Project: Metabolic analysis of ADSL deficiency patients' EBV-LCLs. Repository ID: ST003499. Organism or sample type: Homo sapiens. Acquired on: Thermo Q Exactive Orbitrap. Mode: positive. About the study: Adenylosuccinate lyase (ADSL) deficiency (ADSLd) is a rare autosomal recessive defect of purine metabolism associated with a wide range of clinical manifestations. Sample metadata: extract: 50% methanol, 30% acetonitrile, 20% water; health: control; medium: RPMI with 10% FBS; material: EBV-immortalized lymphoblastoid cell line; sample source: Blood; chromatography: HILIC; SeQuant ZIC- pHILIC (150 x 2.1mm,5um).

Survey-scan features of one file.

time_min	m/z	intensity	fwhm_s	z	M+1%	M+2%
0.09	83.060	5.5e6	22	-	-	-
0.28	101.071	9.7e6	15	-	-	-
0.47	146.980	1.7e6	32	-	-	-
0.51	101.071	1.0e7	11	-	-	-
0.51	83.060	6.1e6	20	-	-	-
0.70	128.954	2.4e6	29	-	-	-
0.75	101.071	1.0e7	13	-	-	-
0.85	101.071	1.1e7	6	-	-	-
0.87	144.982	4.2e6	67	1	5	-
0.87	125.071	2.8e6	29	-	-	-
0.98	101.071	1.0e7	13	-	-	-
0.98	83.060	5.4e6	10	-	-	-
1.08	83.060	5.4e6	6	-	-	-
1.13	101.071	9.8e6	6	-	-	-
1.21	766.562	1.6e6	5	-	-	-
1.23	790.561	4.2e6	9	1	45	-
1.23	838.559	2.9e6	9	1	49	-
1.23	836.544	2.1e6	9	1	50	-
1.25	840.573	1.2e6	9	1	44	28
1.27	680.480	2.2e6	10	1	50	11
1.27	776.554	1.9e6	11	1	56	-
1.29	750.541	3.4e6	12	1	38	-
1.29	794.567	2.7e6	14	1	57	-
1.29	724.527	2.1e6	12	1	49	28
1.29	752.557	1.9e6	15	1	53	-
1.29	774.544	1.4e6	11	1	55	-
1.29	796.618	1.3e6	17	1	53	-
1.29	860.615	1.3e6	15	1	57	-
1.29	778.572	1.2e6	17	1	60	-
1.29	674.462	1.2e6	10	1	38	-
1.31	760.584	1.5e8	17	1	46	12
1.31	786.600	6.8e7	17	1	49	-
1.31	788.615	4.0e7	20	1	46	12
1.31	810.599	1.5e7	16	1	54	-
1.31	784.584	1.5e7	16	1	47	-
1.31	808.584	1.4e7	15	1	50	-
1.31	782.568	9.9e6	17	1	51	-
1.31	746.568	9.3e6	19	1	51	19
1.31	834.599	9.1e6	14	1	55	-
1.31	836.615	8.6e6	15	1	48	-
1.31	730.538	7.3e6	18	1	46	-
1.31	806.568	7.1e6	15	1	54	-
1.31	814.630	6.7e6	17	1	47	20
1.31	772.584	6.5e6	16	1	47	-
1.31	124.087	5.4e6	9	-	-	-
1.31	832.584	4.9e6	14	1	61	-
1.31	84.509	4.6e6	15	-	-	-
1.31	768.552	4.2e6	14	1	45	-
1.31	838.629	3.8e6	16	1	51	28
1.31	792.553	3.7e6	11	1	51	-
1.31	744.553	3.7e6	16	1	52	-
1.31	718.537	3.6e6	16	1	39	-
1.31	800.615	3.5e6	17	1	50	26
1.31	748.526	3.2e6	11	1	54	-
1.31	756.553	3.1e6	17	1	54	-
1.31	794.604	3.0e6	15	1	44	-
1.31	149.023	3.0e6	19	-	-	-
1.31	768.589	1.9e6	12	1	41	-
1.31	796.582	1.7e6	15	1	46	-
1.31	798.599	1.7e6	16	1	58	-
1.31	84.620	1.6e6	16	-	-	-
1.31	766.535	1.6e6	10	1	44	-
1.31	87.400	1.5e6	16	-	-	-
1.31	862.629	1.3e6	14	1	50	-
1.33	732.553	4.8e7	16	1	45	-
1.33	758.569	2.9e7	17	1	48	-
1.33	734.568	1.8e7	18	1	44	11
1.33	812.615	1.2e7	16	1	48	-
1.33	774.599	7.7e6	19	1	48	-
1.33	84.507	3.6e6	15	-	-	-
1.33	746.605	3.6e6	20	1	45	9
1.33	718.574	3.1e6	16	1	45	-
1.33	720.552	2.9e6	16	1	49	10
1.33	792.589	2.0e6	16	1	60	-
1.33	770.566	1.9e6	15	-	-	-
1.33	744.589	1.9e6	19	-	-	-
1.33	780.552	1.8e6	19	1	46	-
1.33	820.619	1.7e6	14	1	40	-
1.33	716.558	1.5e6	15	1	41	-
1.33	772.620	1.4e6	15	-	-	-
1.33	818.605	1.2e6	15	1	49	-
1.33	84.619	1.2e6	16	-	-	-
1.36	391.284	2.0e7	14	1	25	-
1.36	706.538	1.8e7	16	1	44	11
1.36	704.523	4.2e6	16	1	43	-
1.36	419.315	2.8e6	14	1	35	-
1.36	720.587	1.1e6	16	1	35	-
1.38	378.248	2.2e7	11	1	22	3
1.38	361.222	2.0e7	11	1	17	4
1.38	813.681	1.4e6	29	1	50	23
1.38	766.573	1.4e6	11	-	-	-
1.40	393.286	4.6e7	12	1	22	3
1.40	703.574	1.8e7	18	1	44	15
1.40	376.259	8.3e6	12	1	21	-
1.40	383.204	2.1e6	12	1	27	-
1.40	678.506	1.8e6	18	1	44	-
1.40	279.159	1.8e6	16	1	25	-
1.40	701.558	1.7e6	16	1	35	-
1.44	414.285	9.8e6	13	1	25	4
1.44	341.196	2.3e6	13	1	17	-
1.44	397.258	2.2e6	13	1	26	-
1.44	675.543	1.6e6	14	1	45	-
1.46	404.206	1.3e6	11	1	30	-
1.48	176.071	2.7e6	8	-	-	-
1.48	282.279	1.4e6	48	1	24	-
1.50	335.106	1.9e7	8	1	19	4
1.50	160.043	7.5e6	8	1	6	5
1.50	352.132	3.5e6	8	1	16	-
1.50	522.355	2.5e6	13	1	33	-
1.50	357.088	1.7e6	8	-	-	-
1.50	228.196	1.4e6	10	-	-	-
1.50	207.159	1.3e6	6	-	-	-
1.52	524.371	2.6e6	13	1	35	-
1.54	83.060	7.2e6	29	-	-	-
1.54	496.340	4.3e6	11	1	31	7
1.54	244.191	1.8e6	6	-	-	-
1.54	226.180	1.3e6	8	-	-	-
1.54	476.306	1.2e6	8	1	25	-
1.54	309.126	1.2e6	6	-	-	-
1.56	432.280	1.8e6	8	1	23	-
1.56	371.327	1.2e6	9	1	22	-
1.59	226.144	2.8e6	9	1	16	-
1.59	388.254	2.5e6	6	1	15	-
1.59	172.133	1.9e6	8	-	-	-
1.61	343.295	4.3e6	6	1	24	-
1.61	344.228	2.9e6	6	-	-	-
1.63	239.139	4.1e6	8	1	11	-
1.63	302.196	3.2e6	5	-	-	-
1.63	300.201	3.2e6	5	-	-	-
1.63	239.149	2.8e6	5	-	-	-
1.65	189.113	8.6e6	8	1	12	-
1.65	247.166	4.8e6	5	1	12	-
1.65	146.118	4.2e6	6	-	-	-
1.65	195.123	3.2e6	5	-	-	-
1.65	170.118	2.4e6	5	1	11	63
1.65	256.175	1.5e6	5	-	-	-
1.65	188.128	1.4e6	4	-	-	-
1.65	229.155	1.2e6	4	-	-	-
1.65	155.081	1.2e6	9	-	-	-
1.65	186.112	1.2e6	8	-	-	-
1.65	217.107	1.1e6	10	-	-	-
1.67	124.087	9.4e6	20	1	7	-
1.67	143.082	3.6e6	19	-	-	-
1.69	190.107	7.0e6	19	1	9	-
1.69	125.071	3.2e6	14	1	7	-
1.71	171.113	1.6e7	14	1	9	-
1.71	104.071	7.4e6	15	-	-	-
1.71	194.085	5.5e6	25	1	9	-
1.71	271.075	2.2e6	9	1	11	-
1.71	246.170	1.5e6	9	1	11	-
1.73	212.095	5.0e7	28	1	8	5
1.73	220.118	1.8e7	10	1	10	1
1.73	242.100	2.0e6	10	-	-	-
1.80	83.060	3.0e6	6	-	-	-
1.84	232.154	2.3e6	9	1	11	-
1.86	171.113	1.5e7	6	-	-	-
1.86	118.086	1.0e7	19	-	-	-
1.86	141.113	1.4e6	33	-	-	-
1.86	148.097	1.3e6	49	-	-	-
1.88	369.352	3.0e6	20	1	31	4
1.90	234.077	5.3e6	33	-	-	-
2.19	185.129	2.4e6	30	-	-	-
2.21	195.123	1.4e6	22	-	-	-
2.28	155.082	1.1e6	22	-	-	-
2.30	172.097	1.3e7	11	1	8	-
2.30	144.982	8.1e6	16	1	5	45
2.30	160.076	3.7e6	21	1	10	-
2.30	151.097	2.5e6	11	1	6	-
2.30	130.086	1.2e6	14	1	10	-
2.32	220.118	5.9e6	12	1	9	-
2.32	114.091	3.8e6	26	-	-	-
2.32	128.954	1.8e6	32	-	-	-
2.32	232.154	1.5e6	12	1	10	-
2.44	83.060	6.6e6	46	-	-	-
2.46	144.982	7.6e6	107	-	-	-
2.46	146.980	3.3e6	125	-	-	-
2.46	86.096	3.1e6	12	-	-	-
2.55	189.113	1.5e7	12	1	10	-
2.55	166.097	1.0e7	78	1	9	7
2.55	143.082	6.8e6	14	1	6	-
2.55	104.107	4.5e6	11	1	5	-
2.55	207.124	2.4e6	81	1	10	-
2.55	233.915	1.6e6	14	-	-	-
2.55	88.076	1.5e6	53	-	-	-
2.55	235.913	1.4e6	25	-	-	-
2.55	230.140	1.1e6	16	1	16	-
2.57	124.087	6.1e7	5	1	6	1
2.57	202.180	2.4e7	4	1	12	-
2.57	247.167	1.2e7	5	1	14	-
2.57	239.139	9.3e6	6	1	13	-
2.57	231.124	2.5e6	5	1	11	-
2.57	496.340	2.2e6	5	-	-	-
2.57	343.295	1.8e6	5	-	-	-
2.57	261.121	1.6e6	7	-	-	-
2.57	524.371	1.4e6	5	1	27	-
2.57	225.135	1.4e6	6	-	-	-
2.57	302.196	1.3e6	6	-	-	-
2.59	123.055	1.4e8	5	1	6	-
2.59	101.071	3.0e7	5	1	5	-
2.59	118.086	2.4e7	9	1	5	-
2.59	139.050	2.3e7	6	1	7	-
2.59	121.040	1.5e7	6	1	7	3
2.59	125.071	1.2e7	5	-	-	-
2.59	167.093	9.8e6	5	1	8	2
2.59	165.114	8.4e6	9	1	7	-
2.59	229.155	3.1e6	5	-	-	-
2.59	170.118	3.0e6	5	1	12	-
2.59	161.071	2.8e6	5	-	-	-
2.59	204.123	2.6e6	5	-	-	-
2.59	298.097	2.4e6	5	-	-	-
2.59	161.092	2.1e6	5	-	-	-
2.59	188.128	1.8e6	5	-	-	-
2.59	170.092	1.7e6	6	-	-	-
2.59	213.113	1.7e6	6	1	13	-
2.59	164.082	1.2e6	5	-	-	-
2.59	148.043	1.2e6	4	-	-	-
2.59	203.139	1.1e6	19	-	-	-
2.61	271.075	1.6e7	6	1	12	5
2.61	188.092	7.9e6	5	1	9	-
2.61	326.378	5.3e6	6	1	22	-
2.61	168.066	3.6e6	8	1	8	-
2.61	150.055	1.8e6	8	-	-	-
2.61	263.096	1.3e6	5	-	-	-
2.65	246.170	7.0e6	9	1	14	-
2.69	170.081	3.4e7	9	1	9	1
2.69	152.071	2.5e6	11	1	9	-
2.73	128.953	1.5e6	20	-	-	-
2.78	143.082	5.5e6	225	-	-	-
2.86	123.055	1.5e6	13	-	-	-
2.92	232.154	1.6e7	11	1	11	1
2.95	304.300	1.3e6	30	-	-	-
3.01	220.118	3.9e7	24	1	10	1
3.01	242.100	6.1e6	23	-	-	-
3.07	128.953	1.4e6	5	-	-	-
3.11	150.112	1.9e7	30	1	6	1
3.11	180.102	2.6e6	11	1	12	-
3.18	268.104	1.7e7	11	1	11	1
3.18	136.062	1.3e6	25	-	-	-
3.20	198.087	2.4e6	23	-	-	-
3.26	88.076	1.1e6	28	-	-	-
3.28	101.071	1.2e7	11	-	-	-
3.28	125.071	3.1e6	35	-	-	-
3.43	136.048	4.1e6	6	1	4	-
3.47	218.139	2.5e7	13	1	12	1
3.47	125.071	2.9e6	16	-	-	-
3.49	114.066	8.9e7	11	1	4	-
3.49	227.125	5.3e6	10	1	10	-
3.51	241.154	1.1e6	98	1	15	-
3.58	166.072	1.2e6	10	-	-	-
3.60	101.071	1.4e7	40	-	-	-
3.60	88.076	1.2e6	13	1	7	-
3.62	104.071	5.8e6	64	-	-	-
3.62	130.050	1.8e6	11	-	-	-
3.72	166.086	3.5e7	18	1	10	-
3.72	120.081	9.9e6	18	1	8	-
3.81	239.106	3.9e7	29	1	9	5
3.81	261.088	7.8e6	26	1	8	4
3.81	125.071	2.6e6	24	-	-	-
3.96	200.054	1.8e6	15	1	9	-
3.98	137.046	2.7e7	13	1	6	-
3.98	159.028	1.1e7	15	1	5	-
3.98	130.050	1.0e7	29	1	6	1
3.98	219.097	4.7e6	33	1	10	-
4.00	171.076	1.7e6	30	1	11	-
4.02	104.071	6.7e6	26	-	-	-
4.02	241.079	1.6e6	30	-	-	-
4.02	276.101	1.3e6	18	1	11	5
4.08	144.102	1.3e6	15	1	7	-
4.10	83.060	7.2e6	127	-	-	-
4.12	112.051	4.3e6	14	1	4	-
4.23	88.076	1.2e6	20	-	-	-
4.25	132.102	1.2e8	15	1	7	-
4.25	234.077	6.0e6	126	-	-	-
4.25	144.982	5.7e6	8	-	-	-
4.25	189.087	1.7e6	29	-	-	-
4.27	173.128	2.5e6	16	1	10	-
4.29	118.086	2.5e7	9	-	-	-
4.29	162.076	9.7e6	8	-	-	-
4.29	86.096	7.2e6	10	-	-	-
4.33	86.096	7.3e6	18	-	-	-
4.40	162.076	1.0e7	10	1	7	1
4.44	204.123	8.0e7	18	1	10	1
4.44	125.071	2.6e6	25	-	-	-
4.44	127.073	1.8e6	5	1	5	-
4.48	101.071	1.2e7	47	-	-	-
4.48	119.090	7.4e6	5	-	-	-
4.48	144.982	5.6e6	18	-	-	-
4.48	188.201	2.8e6	24	-	-	-
4.48	88.076	1.2e6	12	-	-	-
4.50	118.083	2.5e6	16	-	-	-
4.50	127.073	2.4e6	9	1	4	-
4.58	118.086	2.3e8	10	1	5	-
4.63	150.058	1.8e6	6	-	-	-
4.63	118.091	1.3e6	17	-	-	-
4.65	86.096	7.7e6	16	1	6	-
4.69	133.105	6.0e6	19	1	3	-
4.69	307.044	1.2e6	16	-	-	-
4.71	133.032	1.4e6	6	-	-	-
4.75	291.070	5.4e6	16	1	12	-
4.75	137.046	5.2e6	18	1	6	-
4.77	144.982	5.7e6	18	-	-	-
4.77	269.088	2.4e6	16	1	12	-
4.86	104.107	1.2e6	96	-	-	-
4.88	150.058	2.1e7	19	1	5	5
4.88	123.055	1.4e6	47	-	-	-
4.90	133.032	4.5e6	19	1	6	-
5.05	139.050	8.1e6	29	1	6	1
5.05	88.076	1.2e6	65	-	-	-
5.09	128.954	1.4e6	48	-	-	-
5.13	144.982	6.0e6	33	-	-	-
5.13	125.071	2.9e6	33	-	-	-
5.13	146.980	2.8e6	103	-	-	-
5.13	114.091	1.2e6	76	-	-	-
5.26	205.097	2.7e6	20	-	-	-
5.28	101.071	1.1e7	28	-	-	-
5.28	188.071	1.5e6	19	1	16	-
5.47	236.149	1.2e6	23	1	10	-
5.51	83.060	5.8e6	11	-	-	-
5.51	144.982	5.4e6	25	-	-	-
5.53	125.071	2.8e6	35	-	-	-
5.53	244.093	1.2e6	16	1	9	-
5.64	118.086	8.0e6	5	-	-	-
5.64	128.954	1.7e6	34	-	-	-
5.70	101.071	1.1e7	10	-	-	-
5.74	148.097	1.6e6	34	1	7	-
5.74	189.123	1.5e6	35	1	11	-
5.81	101.071	1.0e7	4	-	-	-
5.83	152.057	1.8e6	18	-	-	-
5.87	101.071	1.1e7	25	-	-	-
5.87	193.118	4.2e6	18	1	7	-
5.87	174.039	2.6e6	18	1	5	-
5.89	125.071	2.4e6	23	-	-	-
5.91	167.163	1.5e6	8	-	-	-
5.91	125.130	1.3e6	6	-	-	-
6.02	118.086	2.9e7	24	1	6	-
6.02	80.131	1.3e7	5	-	-	-
6.02	72.081	1.5e6	10	-	-	-
6.02	88.076	1.3e6	23	-	-	-
6.04	125.130	2.4e6	13	-	-	-
6.08	167.163	3.4e6	18	-	-	-
6.12	126.136	1.2e8	20	1	6	1
6.12	80.131	1.3e7	14	1	5	-
6.12	364.268	1.2e6	19	1	18	-
6.21	117.074	4.7e6	5	-	-	-
6.23	101.071	1.2e7	14	-	-	-
6.23	83.060	7.7e6	32	-	-	-
6.23	170.092	4.7e6	33	-	-	-
6.27	104.071	3.3e6	16	-	-	-
6.31	116.071	3.7e8	6	-	-	-
6.31	70.065	3.9e6	6	1	5	-
6.31	130.159	2.0e6	16	-	-	-
6.44	117.074	3.9e7	5	1	10	-
6.46	70.065	8.9e6	9	-	-	-
6.46	116.104	2.1e6	16	-	-	-
6.46	160.034	1.6e6	28	-	-	-
6.46	88.076	1.1e6	34	-	-	-
6.48	157.097	9.0e6	26	-	-	-
6.48	116.075	5.9e6	14	-	-	-
6.48	231.134	2.6e6	19	-	-	-
6.50	116.083	4.3e6	16	-	-	-
6.50	116.058	3.6e6	14	1	8	-
6.50	116.056	1.9e6	10	1	14	-
6.50	116.081	1.4e6	10	-	-	-
6.54	116.071	9.3e8	17	1	6	-
6.54	117.068	3.6e6	19	-	-	-
6.54	138.053	1.7e6	24	-	-	-
6.56	70.065	9.5e6	15	1	6	-
6.58	116.059	3.0e6	8	-	-	-
6.58	116.080	1.4e6	16	-	-	-
6.60	117.074	4.9e7	10	-	-	-
6.60	116.067	1.1e7	17	-	-	-
6.60	83.060	8.3e6	102	-	-	-
6.60	116.075	6.5e6	19	1	11	-
6.60	116.037	2.0e6	14	-	-	-
6.60	116.064	1.8e6	15	-	-	-
6.66	124.087	7.7e6	5	-	-	-
6.68	116.083	3.0e6	4	-	-	-
6.68	104.071	1.9e6	15	-	-	-
6.68	116.078	1.1e6	26	-	-	-
6.71	117.074	3.2e7	5	-	-	-
6.73	143.082	3.7e6	11	-	-	-
6.75	212.095	6.9e7	29	1	8	4
6.75	171.113	1.4e7	261	-	-	-
6.75	327.158	9.5e6	15	1	14	4
6.75	124.087	8.2e6	6	-	-	-
6.75	194.085	7.6e6	18	1	8	5
6.75	116.082	1.9e6	6	-	-	-
6.75	354.202	1.2e6	31	1	20	-
6.75	119.089	1.1e6	5	-	-	-
6.77	117.068	1.8e6	8	-	-	-
6.77	116.085	1.5e6	20	-	-	-
6.77	104.107	1.2e6	24	-	-	-
6.79	116.059	1.5e6	11	-	-	-
6.83	717.061	1.7e6	18	1	8	43
6.85	713.066	3.7e6	16	1	9	77
6.85	709.072	1.5e6	18	1	11	-
6.87	711.069	3.0e6	16	1	8	-
6.94	158.092	1.8e6	9	-	-	-
7.00	118.086	6.5e6	5	-	-	-
7.02	239.139	2.9e6	171	1	13	-
